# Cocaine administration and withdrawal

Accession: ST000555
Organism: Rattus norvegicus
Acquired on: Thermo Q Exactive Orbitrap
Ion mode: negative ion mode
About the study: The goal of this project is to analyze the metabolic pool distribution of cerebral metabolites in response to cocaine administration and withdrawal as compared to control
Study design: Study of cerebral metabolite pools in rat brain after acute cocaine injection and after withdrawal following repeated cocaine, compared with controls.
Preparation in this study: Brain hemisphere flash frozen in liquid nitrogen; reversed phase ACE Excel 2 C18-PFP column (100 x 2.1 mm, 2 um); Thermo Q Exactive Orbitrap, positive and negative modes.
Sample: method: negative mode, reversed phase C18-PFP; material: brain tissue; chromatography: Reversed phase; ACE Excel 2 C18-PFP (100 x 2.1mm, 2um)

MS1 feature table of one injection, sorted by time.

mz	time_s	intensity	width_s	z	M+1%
291.0	32	8.1e3	2	1	19
356.0	32	6.7e3	2	-	-
339.1	33	6.6e3	2	-	-
340.0	33	2.0e4	2	-	-
127.1	33	6.5e3	2	-	-
205.1	33	2.1e4	2	-	-
298.0	33	2.1e4	2	1	13
304.0	33	1.7e4	3	-	-
418.9	33	9.3e3	2	-	-
275.1	33	8.6e3	3	-	-
191.0	33	8.5e3	3	-	-
167.0	33	7.2e3	2	-	-
241.1	33	6.0e3	3	-	-
579.1	34	1.6e4	2	1	25
404.8	34	6.0e3	5	-	-
282.0	35	3.0e4	5	-	-
129.0	35	2.6e4	4	-	-
386.9	35	2.6e4	3	-	-
153.0	35	1.4e4	2	-	-
236.1	35	1.0e4	2	-	-
560.1	36	3.2e4	2	1	32
601.0	36	2.7e4	2	-	-
176.9	36	2.7e4	2	-	-
488.7	36	2.5e4	2	-	-
372.1	36	2.2e4	2	-	-
317.0	36	1.5e4	2	-	-
231.0	36	1.3e4	2	-	-
103.0	36	1.2e4	3	-	-
552.7	36	1.1e4	2	-	-
327.0	36	1.1e4	2	-	-
130.1	36	9.4e3	3	-	-
549.1	36	7.6e3	3	-	-
456.8	36	7.2e3	1	-	-
276.3	36	6.1e3	1	-	-
590.0	36	5.7e3	2	-	-
209.1	36	5.7e3	1	1	22
87.0	36	3.7e4	3	-	-
629.6	36	3.5e4	3	-	-
605.7	36	3.2e4	2	-	-
569.8	36	2.9e4	2	-	-
199.1	36	2.0e4	4	-	-
595.7	36	1.7e4	2	-	-
143.0	36	1.7e4	3	-	-
290.1	36	1.2e4	2	1	26
257.2	36	9.2e3	2	-	-
271.9	36	8.8e3	2	-	-
340.9	36	8.8e3	2	-	-
667.6	36	8.0e3	2	-	-
628.8	36	6.4e3	2	-	-
514.8	36	6.1e3	2	-	-
672.7	36	3.6e4	1	-	-
715.9	36	3.5e4	2	-	-
573.9	36	2.9e4	2	-	-
616.8	36	2.7e4	3	1	55
289.1	36	2.7e4	5	-	-
311.9	36	2.7e4	2	-	-
549.9	36	2.0e4	2	-	-
592.8	36	1.9e4	2	-	-
777.6	36	1.8e4	3	-	-
255.2	36	1.6e4	3	-	-
634.0	36	1.5e4	2	-	-
286.0	36	1.1e4	2	-	-
453.1	36	8.6e3	2	-	-
539.9	36	8.6e3	2	-	-
155.1	36	8.6e3	4	-	-
446.8	36	7.6e3	2	-	-
911.2	36	7.2e3	1	-	-
240.0	36	6.5e3	2	-	-
832.7	36	6.0e3	2	-	-
983.9	37	3.7e4	2	-	-
702.0	37	3.2e4	3	-	-
758.9	37	3.2e4	2	-	-
476.0	37	3.1e4	6	-	-
800.8	37	3.0e4	2	-	-
113.0	37	2.7e4	2	-	-
567.9	37	2.4e4	2	-	-
614.1	37	2.0e4	2	-	-
476.8	37	1.9e4	2	-	-
318.1	37	1.5e4	2	-	-
951.6	37	1.3e4	2	-	-
844.8	37	1.2e4	2	-	-
819.9	37	1.2e4	2	-	-
919.9	37	1.1e4	2	-	-
992.4	37	6.6e3	3	-	-
604.1	37	3.7e4	2	-	-
646.9	37	3.6e4	2	-	-
750.9	37	3.4e4	2	-	-
797.9	37	3.3e4	2	-	-
765.1	37	3.2e4	2	-	-
971.0	37	3.2e4	2	-	-
938.8	37	3.1e4	2	-	-
976.8	37	3.1e4	2	-	-
839.8	37	2.9e4	4	-	-
937.9	37	2.6e4	4	-	-
193.0	37	2.5e4	2	-	-
581.9	37	2.4e4	2	-	-
905.8	37	2.1e4	1	-	-
160.1	37	1.9e4	2	-	-
933.8	37	1.9e4	2	-	-
940.8	37	1.7e4	2	-	-
755.0	37	1.6e4	2	-	-
947.9	37	1.5e4	2	-	-
830.9	37	1.2e4	2	1	54
912.7	37	1.2e4	2	-	-
896.7	37	1.2e4	2	-	-
624.0	37	1.1e4	2	-	-
722.8	37	1.1e4	2	-	-
107.1	37	8.0e3	2	-	-
588.7	37	7.4e3	2	-	-
846.4	37	6.7e3	2	-	-
506.0	38	3.6e4	2	-	-
799.9	38	3.0e4	2	-	-
731.0	38	2.9e4	2	-	-
541.9	38	2.7e4	4	-	-
689.0	38	2.6e4	2	-	-
841.9	38	2.3e4	2	-	-
849.9	38	2.3e4	5	1	53
477.9	38	2.1e4	2	-	-
725.0	38	1.9e4	5	-	-
872.1	38	1.9e4	2	-	-
891.0	38	1.7e4	4	-	-
403.0	38	1.6e4	2	-	-
820.9	38	1.6e4	2	-	-
295.0	38	1.4e4	4	-	-
190.0	38	1.2e4	2	-	-
528.1	38	9.1e3	2	-	-
178.1	38	8.9e3	3	-	-
857.8	38	8.8e3	2	-	-
753.8	38	8.2e3	2	-	-
767.0	38	6.7e3	3	-	-
378.0	38	3.5e4	3	-	-
747.9	38	3.1e4	2	-	-
711.9	38	2.5e4	4	-	-
254.2	38	2.4e4	2	-	-
524.8	38	1.3e4	2	-	-
375.1	38	8.6e3	2	-	-
979.9	38	8.4e3	2	-	-
771.9	38	6.8e3	2	-	-
814.0	38	5.8e3	3	-	-
307.1	38	3.7e4	6	-	-
302.1	38	3.2e4	6	-	-
448.9	38	2.0e4	2	-	-
412.9	39	3.6e4	3	-	-
278.2	39	2.5e4	6	-	-
249.0	39	2.4e4	2	-	-
775.2	39	1.8e4	3	-	-
540.0	39	1.8e4	4	-	-
453.9	39	1.5e4	5	-	-
972.6	39	1.4e4	5	-	-
272.1	39	3.6e4	2	-	-
576.0	39	3.5e4	2	-	-
644.1	39	3.5e4	2	-	-
645.0	39	3.5e4	2	-	-
201.0	39	3.4e4	5	-	-
753.1	39	3.4e4	4	-	-
377.0	39	3.4e4	2	-	-
933.1	39	3.2e4	4	-	-
451.9	39	3.0e4	2	-	-
974.1	39	2.9e4	2	-	-
513.8	39	2.9e4	2	-	-
557.9	39	2.9e4	4	-	-
429.9	39	2.8e4	2	-	-
650.2	39	2.8e4	4	1	63
766.8	39	2.8e4	4	-	-
820.5	39	2.7e4	2	1	66
704.9	39	2.6e4	3	-	-
532.9	39	2.6e4	4	-	-
691.2	39	2.4e4	2	-	-
982.7	39	2.4e4	2	-	-
794.4	39	2.4e4	2	-	-
913.8	39	2.4e4	3	1	52
806.5	39	2.3e4	3	-	-
837.0	39	2.3e4	4	-	-
728.8	39	2.2e4	3	-	-
478.9	39	2.2e4	2	-	-
296.0	39	2.2e4	3	-	-
710.9	39	2.2e4	4	-	-
707.8	39	2.2e4	3	1	71
686.0	39	2.2e4	2	-	-
572.9	39	2.2e4	3	-	-
493.0	39	2.1e4	3	-	-
525.0	39	2.1e4	2	-	-
701.6	39	2.1e4	4	-	-
953.1	39	2.0e4	2	1	64
499.9	39	2.0e4	3	-	-
718.9	39	2.0e4	2	-	-
668.0	39	1.9e4	4	-	-
530.0	39	1.9e4	4	-	-
889.1	39	1.9e4	6	-	-
407.8	39	1.9e4	4	-	-
596.0	39	1.9e4	2	-	-
413.9	39	1.8e4	4	-	-
765.9	39	1.7e4	3	-	-
863.0	39	1.7e4	4	-	-
584.9	39	1.6e4	4	-	-
712.8	39	1.6e4	6	-	-
755.7	39	1.5e4	4	-	-
294.1	39	1.5e4	4	-	-
603.0	39	1.4e4	4	-	-
632.9	39	1.4e4	4	-	-
878.8	39	1.4e4	3	-	-
777.1	39	1.2e4	2	-	-
473.0	40	3.7e4	2	-	-
419.9	40	3.6e4	2	-	-
901.0	40	3.3e4	2	-	-
934.5	40	3.2e4	3	-	-
303.0	40	3.1e4	3	-	-
927.9	40	3.1e4	3	1	72
413.3	40	3.1e4	3	-	-
783.9	40	2.9e4	2	-	-
803.7	40	2.8e4	3	-	-
406.9	40	2.8e4	2	-	-
456.8	40	2.8e4	3	-	-
482.8	40	2.8e4	3	-	-
946.6	40	2.8e4	3	-	-
534.9	40	2.7e4	4	-	-
858.4	40	2.6e4	3	-	-
930.1	40	2.5e4	3	1	55
566.1	40	2.5e4	5	-	-
792.7	40	2.4e4	3	-	-
291.0	40	2.4e4	2	-	-
484.9	40	2.4e4	3	-	-
642.0	40	2.3e4	2	-	-
896.9	40	2.3e4	3	-	-
582.9	40	2.3e4	4	-	-
717.0	40	2.3e4	3	-	-
591.0	40	2.3e4	3	-	-
887.5	40	2.3e4	2	-	-
617.5	40	2.2e4	3	-	-
526.9	40	2.2e4	4	-	-
621.1	40	2.2e4	4	-	-
917.1	40	2.2e4	3	-	-
723.9	40	2.2e4	3	-	-
895.8	40	2.2e4	3	-	-
563.7	40	2.1e4	3	-	-
549.0	40	2.1e4	2	-	-
987.9	40	2.1e4	3	-	-
774.9	40	2.1e4	4	-	-
689.7	40	2.1e4	4	-	-
511.9	40	2.1e4	2	-	-
288.1	40	2.0e4	3	-	-
637.0	40	2.0e4	4	-	-
620.0	40	2.0e4	5	-	-
517.0	40	2.0e4	5	-	-
841.0	40	2.0e4	3	-	-
814.8	40	2.0e4	3	-	-
640.9	40	2.0e4	2	-	-
939.9	40	2.0e4	5	-	-
865.3	40	2.0e4	2	-	-
581.0	40	1.9e4	3	-	-
998.0	40	1.9e4	4	-	-
709.9	40	1.9e4	3	-	-
504.1	40	1.9e4	4	-	-
825.4	40	1.9e4	2	-	-
875.1	40	1.8e4	2	-	-
736.8	40	1.8e4	4	-	-
530.9	40	1.8e4	6	-	-
672.9	40	1.8e4	2	-	-
891.8	40	1.8e4	4	-	-
498.5	40	1.8e4	2	-	-
615.9	40	1.8e4	3	-	-
869.3	40	1.8e4	4	-	-
706.6	40	1.8e4	4	-	-
273.1	40	1.7e4	5	-	-
727.9	40	1.7e4	3	-	-
823.6	40	1.7e4	4	-	-
435.0	40	1.7e4	2	-	-
638.9	40	1.6e4	3	-	-
769.8	40	1.5e4	4	-	-
626.1	40	1.5e4	3	-	-
433.0	40	1.5e4	4	-	-
507.0	40	1.4e4	4	-	-
561.0	40	1.4e4	3	-	-
957.1	40	1.4e4	3	-	-
546.9	40	1.3e4	4	-	-
664.9	40	1.3e4	3	-	-
632.1	40	1.3e4	3	-	-
425.0	40	1.2e4	4	-	-
967.1	40	1.1e4	4	-	-
726.9	40	1.1e4	4	-	-
752.0	40	3.7e4	3	-	-
383.0	40	3.3e4	3	-	-
480.8	40	3.1e4	1	-	-
698.8	40	3.1e4	3	-	-
313.1	40	3.1e4	4	-	-
842.9	40	3.1e4	6	-	-
474.0	40	3.0e4	3	-	-
648.0	40	3.0e4	3	1	64
778.6	40	3.0e4	2	-	-
438.0	40	3.0e4	2	-	-
759.8	40	2.9e4	4	1	64
423.0	40	2.9e4	3	-	-
903.9	40	2.9e4	3	-	-
439.2	40	2.8e4	3	-	-
994.2	40	2.7e4	5	-	-
856.9	40	2.7e4	4	-	-
733.1	40	2.6e4	2	-	-
431.9	40	2.5e4	3	-	-
851.7	40	2.5e4	2	-	-
847.5	40	2.5e4	2	-	-
772.4	40	2.5e4	3	-	-
956.7	40	2.5e4	2	-	-
523.9	40	2.4e4	4	-	-
510.9	40	2.4e4	2	-	-
961.9	40	2.4e4	2	-	-
695.0	40	2.3e4	2	-	-
927.1	40	2.3e4	2	-	-
801.5	40	2.3e4	2	-	-
355.0	40	2.2e4	4	-	-
463.2	40	2.2e4	3	-	-
634.1	40	2.2e4	3	-	-
834.7	40	2.2e4	3	1	74
525.9	40	2.2e4	2	-	-
872.9	40	2.1e4	4	-	-
596.9	40	2.1e4	4	-	-
658.2	40	2.1e4	2	-	-
879.3	40	2.1e4	4	-	-
519.9	40	2.1e4	6	-	-
680.8	40	2.1e4	3	-	-
808.7	40	2.0e4	4	-	-
981.7	40	2.0e4	3	-	-
597.9	40	2.0e4	3	-	-
202.1	40	2.0e4	4	-	-
705.7	40	2.0e4	3	-	-
537.9	40	2.0e4	3	-	-
405.9	40	2.0e4	3	-	-
661.1	40	2.0e4	4	-	-
206.9	40	1.9e4	2	-	-
570.9	40	1.9e4	4	-	-
630.9	40	1.9e4	4	-	-
790.2	40	1.9e4	2	-	-
423.9	40	1.9e4	4	-	-
906.9	40	1.9e4	4	-	-
543.0	40	1.9e4	4	-	-
949.8	40	1.9e4	3	1	88
415.0	40	1.8e4	5	-	-
789.0	40	1.8e4	3	-	-
654.2	40	1.8e4	4	-	-
826.7	40	1.8e4	3	-	-
550.6	40	1.7e4	3	-	-
556.1	40	1.6e4	5	-	-
256.1	40	1.4e4	3	-	-
433.9	40	1.4e4	2	-	-
444.8	40	1.3e4	3	-	-
958.1	40	1.3e4	5	-	-
999.7	40	1.3e4	6	-	-
627.0	40	1.3e4	5	-	-
722.2	40	1.2e4	5	-	-
269.0	40	3.3e4	3	-	-
203.0	40	3.2e4	3	-	-
275.1	40	2.8e4	3	-	-
297.3	40	2.8e4	4	-	-
692.8	40	2.4e4	4	-	-
826.1	40	2.3e4	4	-	-
749.1	40	2.3e4	3	-	-
646.0	40	2.3e4	4	-	-
809.7	40	2.3e4	3	-	-
343.0	40	2.2e4	2	-	-
845.2	40	2.2e4	6	-	-
779.2	40	2.1e4	5	-	-
862.2	40	2.1e4	4	-	-
813.0	40	2.1e4	4	-	-
781.6	40	2.1e4	3	-	-
634.9	40	1.8e4	3	-	-
239.0	40	1.8e4	4	-	-
609.8	40	1.7e4	5	-	-
909.2	40	1.6e4	2	-	-
704.0	40	1.6e4	6	-	-
614.0	40	1.5e4	2	-	-
212.1	40	1.5e4	2	-	-
830.3	40	1.3e4	4	-	-
441.9	41	3.6e4	3	-	-
285.0	41	3.5e4	3	-	-
363.1	41	3.4e4	4	-	-
130.1	41	3.2e4	3	-	-
996.0	41	3.1e4	2	-	-
159.0	41	3.0e4	5	-	-
893.0	41	2.8e4	3	-	-
865.9	41	2.7e4	4	-	-
500.9	41	2.7e4	4	-	-
409.9	41	2.6e4	2	-	-
544.9	41	2.6e4	4	-	-
371.0	41	2.6e4	3	-	-
614.8	41	2.5e4	4	-	-
369.0	41	2.5e4	4	-	-
975.5	41	2.5e4	2	-	-
339.0	41	2.4e4	2	-	-
321.0	41	2.4e4	4	-	-
556.8	41	2.4e4	5	-	-
558.8	41	2.3e4	4	1	49
116.1	41	2.3e4	2	-	-
777.9	41	2.1e4	4	-	-
782.9	41	2.1e4	3	-	-
217.0	41	2.0e4	4	-	-
612.7	41	1.9e4	3	-	-
486.1	41	1.8e4	3	-	-
678.5	41	1.8e4	4	-	-
552.9	41	1.7e4	4	-	-
182.1	41	1.6e4	6	-	-
679.7	41	1.6e4	4	-	-
